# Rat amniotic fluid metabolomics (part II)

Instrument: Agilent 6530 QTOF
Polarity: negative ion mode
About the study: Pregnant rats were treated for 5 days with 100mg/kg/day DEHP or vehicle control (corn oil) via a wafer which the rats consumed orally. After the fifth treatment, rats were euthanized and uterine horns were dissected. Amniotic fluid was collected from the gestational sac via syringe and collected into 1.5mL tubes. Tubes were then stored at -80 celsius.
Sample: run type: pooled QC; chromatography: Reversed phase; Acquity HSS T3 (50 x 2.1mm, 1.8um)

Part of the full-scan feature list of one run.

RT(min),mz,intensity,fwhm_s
27.97,189.917,1.1e3,17
27.97,125.871,9.6e2,7
27.98,203.885,1.3e3,23
27.98,138.894,1.1e3,13
28.00,201.884,2.3e3,51
28.02,369.237,1.1e3,6
28.02,209.835,9.8e2,6
28.03,417.241,1.4e3,32
28.03,901.545,1.2e3,44
28.04,232.913,1.5e3,30
28.04,372.900,1.3e3,84
28.05,260.901,1.3e3,26
28.06,231.870,1.4e3,11
28.09,285.878,1.3e3,81
28.09,125.873,9.7e2,41
28.09,796.578,1.8e3,8
28.11,197.808,9.6e2,7
28.12,173.927,2.8e3,35
28.13,184.909,1.0e3,8
28.14,888.569,9.8e2,23
28.15,780.581,1.6e3,8
28.18,287.837,1.1e3,7
28.19,285.880,1.2e3,3
28.19,138.894,1.1e3,2
28.21,245.892,1.2e3,39
28.22,766.564,1.2e3,9
28.23,232.916,1.3e3,5
28.24,231.870,1.3e3,38
28.24,440.888,1.0e3,13
28.25,886.561,1.0e3,14
28.25,159.945,9.5e2,11
28.28,887.565,1.8e3,96
28.29,189.915,1.1e3,11
28.33,160.841,1.1e3,17
28.34,138.895,1.3e3,11
28.34,287.836,1.3e3,66
28.34,414.889,1.0e3,123
28.34,256.236,9.9e2,33
28.34,346.899,9.3e2,18
28.35,184.906,9.9e2,4
28.35,278.905,9.5e2,8
28.36,271.837,1.1e3,28
28.37,352.918,1.1e3,85
28.38,218.959,1.3e3,53
28.38,298.860,1.0e3,4
28.41,184.909,1.0e3,5
28.42,417.242,1.1e3,11
28.42,219.837,1.0e3,13
28.43,218.962,1.0e3,5
28.44,203.885,1.6e3,16
28.44,284.878,4.1e3,94
28.46,190.902,1.1e3,8
28.46,198.863,9.5e2,12
28.47,440.892,1.0e3,7
28.47,190.905,9.6e2,5
28.49,232.911,1.3e3,3
28.51,967.004,1.2e3,219
28.51,138.893,1.1e3,8
28.52,248.965,2.1e3,26
28.52,173.956,1.0e3,5
28.54,189.917,9.7e2,11
28.54,190.902,9.7e2,5
28.57,378.918,1.1e3,12
28.59,195.849,9.6e2,11
28.59,102.938,4.5e3,34
28.60,201.881,2.0e3,4
28.61,138.896,1.0e3,12
28.63,171.138,1.2e3,7
28.64,372.901,1.2e3,48
28.64,197.809,1.0e3,50
28.65,298.863,9.9e2,16
28.68,201.885,2.4e3,37
28.70,901.544,9.8e2,42
28.72,328.890,9.3e2,49
28.72,184.909,9.3e2,12
28.74,414.889,1.2e3,16
28.74,137.894,9.3e2,15
28.76,173.928,2.4e3,58
28.78,171.137,1.0e3,11
28.79,278.909,9.4e2,10
28.79,227.203,9.4e2,3
28.79,249.844,1.6e3,20
28.79,158.893,9.6e2,26
28.81,612.829,9.4e2,48
28.82,440.888,1.2e3,81
28.82,207.921,1.0e3,14
28.83,149.921,9.6e2,4
28.84,149.918,1.2e3,40
28.84,863.560,1.2e3,6
28.85,190.902,1.1e3,20
28.86,231.872,1.2e3,8
28.87,886.556,1.1e3,26
28.88,164.838,1.1e3,113
28.89,300.901,9.5e2,40
28.92,278.911,1.0e3,7
28.94,230.872,4.1e3,4
28.94,189.915,1.1e3,9
28.95,102.939,3.9e3,7
28.95,158.894,1.1e3,10
28.95,182.899,1.0e3,34
